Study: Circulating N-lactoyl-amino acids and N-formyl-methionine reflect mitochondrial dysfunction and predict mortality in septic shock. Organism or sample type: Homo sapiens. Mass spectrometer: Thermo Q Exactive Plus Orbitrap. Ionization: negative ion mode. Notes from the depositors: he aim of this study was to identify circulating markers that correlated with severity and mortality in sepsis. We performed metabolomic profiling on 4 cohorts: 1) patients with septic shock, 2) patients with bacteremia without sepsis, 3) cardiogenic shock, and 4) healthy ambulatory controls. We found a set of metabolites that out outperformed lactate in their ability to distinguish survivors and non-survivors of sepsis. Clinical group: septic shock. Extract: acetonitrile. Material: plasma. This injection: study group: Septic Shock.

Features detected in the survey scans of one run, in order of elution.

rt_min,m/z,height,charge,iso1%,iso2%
5.32,209.067,1.6e5,-,-,-
5.32,194.906,1.4e5,-,-,-
5.32,199.007,1.2e5,-,-,-
5.32,81.009,9.4e4,-,-,-
5.32,143.107,9.4e4,-,-,-
5.32,92.975,7.8e4,-,-,-
5.32,122.024,7.7e4,-,-,-
5.32,82.030,7.7e4,-,-,-
5.33,160.062,3.8e5,-,-,-
5.33,117.019,3.8e5,-,-,-
5.33,171.041,3.2e5,-,-,-
5.33,415.184,2.7e5,-,-,-
5.33,375.141,1.5e5,-,-,-
5.33,193.035,1.4e5,-,-,-
5.33,116.972,1.3e5,-,-,-
5.33,324.093,8.0e4,-,-,-
5.33,156.012,7.1e4,-,-,-
5.33,251.077,5.6e4,-,-,-
5.33,104.044,4.9e4,-,-,-
5.35,131.035,1.0e6,-,-,-
5.35,379.146,8.8e5,-,-,-
5.35,88.041,7.3e5,-,-,-
5.35,271.094,4.9e5,-,-,-
5.35,365.139,4.3e5,-,-,-
5.35,359.120,3.8e5,-,-,-
5.35,157.062,3.5e5,-,-,-
5.35,133.014,2.5e5,-,-,-
5.35,264.998,1.2e5,-,-,-
5.38,236.861,2.6e5,-,-,-
5.38,98.949,7.8e4,-,-,-
5.40,85.005,5.0e5,-,-,-
5.40,269.088,4.3e5,-,-,-
5.40,272.098,3.6e5,-,-,-
5.40,84.009,1.5e5,-,-,-
5.40,180.088,1.1e5,-,-,-
5.40,289.050,9.8e4,-,-,-
5.40,95.986,6.8e4,-,-,-
5.41,200.033,3.4e5,-,-,-
5.41,168.991,3.0e5,-,-,-
5.41,217.012,2.2e5,-,-,-
5.41,215.104,1.7e5,-,-,-
5.41,221.025,1.2e5,-,-,-
5.41,241.093,9.7e4,-,-,-
5.41,214.049,7.3e4,-,-,-
5.41,254.891,5.4e4,-,-,-
5.41,132.020,5.2e4,-,-,-
5.43,156.925,8.5e5,-,-,-
5.43,343.074,7.8e5,-,-,-
5.43,187.001,4.4e5,-,-,-
5.43,277.033,3.6e5,-,-,-
5.43,190.011,3.3e5,-,-,-
5.43,435.031,3.1e5,-,-,-
5.43,238.093,2.2e5,-,-,-
5.43,283.053,1.8e5,-,-,-
5.43,441.051,1.6e5,-,-,-
5.43,172.001,1.6e5,-,-,-
5.43,233.007,1.2e5,-,-,-
5.43,392.938,1.2e5,-,-,-
5.43,170.970,8.5e4,-,-,-
5.43,259.022,8.0e4,-,-,-
5.43,134.036,7.7e4,-,-,-
5.43,115.984,7.3e4,-,-,-
5.43,97.965,5.7e4,-,-,-
5.45,490.857,7.6e5,1,9,38
5.45,336.971,7.0e5,-,-,-
5.45,434.948,4.5e5,-,-,-
5.45,132.946,4.3e5,-,-,-
5.45,238.994,4.2e5,-,-,-
5.45,648.853,3.7e5,-,-,-
5.45,143.970,2.6e5,-,-,-
5.45,436.906,2.4e5,-,-,-
5.45,214.955,2.2e5,-,-,-
5.45,237.953,1.9e5,-,-,-
5.45,158.984,1.8e5,-,-,-
5.45,134.944,1.5e5,-,-,-
5.45,240.952,1.5e5,-,-,-
5.45,171.006,1.3e5,-,-,-
5.45,258.964,1.1e5,-,-,-
5.45,338.969,1.0e5,-,-,-
5.45,394.896,6.9e4,-,-,-
5.45,437.029,5.6e4,-,-,-
5.47,686.811,1.0e6,1,15,56
5.47,335.930,8.6e5,-,-,-
5.47,452.902,7.3e5,1,12,31
5.47,550.878,6.5e5,1,12,33
5.47,744.853,6.3e5,1,18,44
5.47,784.787,4.8e5,1,31,48
5.47,356.940,4.6e5,-,-,-
5.47,454.919,4.1e5,-,-,-
5.47,604.866,3.8e5,-,-,-
5.47,354.925,3.5e5,-,-,-
5.47,338.929,3.3e5,-,-,-
5.47,433.906,2.9e5,-,-,-
5.47,552.896,2.8e5,-,-,-
5.47,160.993,2.7e5,-,-,-
5.47,158.069,2.1e5,-,-,-
5.47,155.924,2.0e5,-,-,-
5.47,337.928,1.9e5,-,-,-
5.47,650.852,1.9e5,-,-,-
5.47,842.828,1.8e5,-,-,-
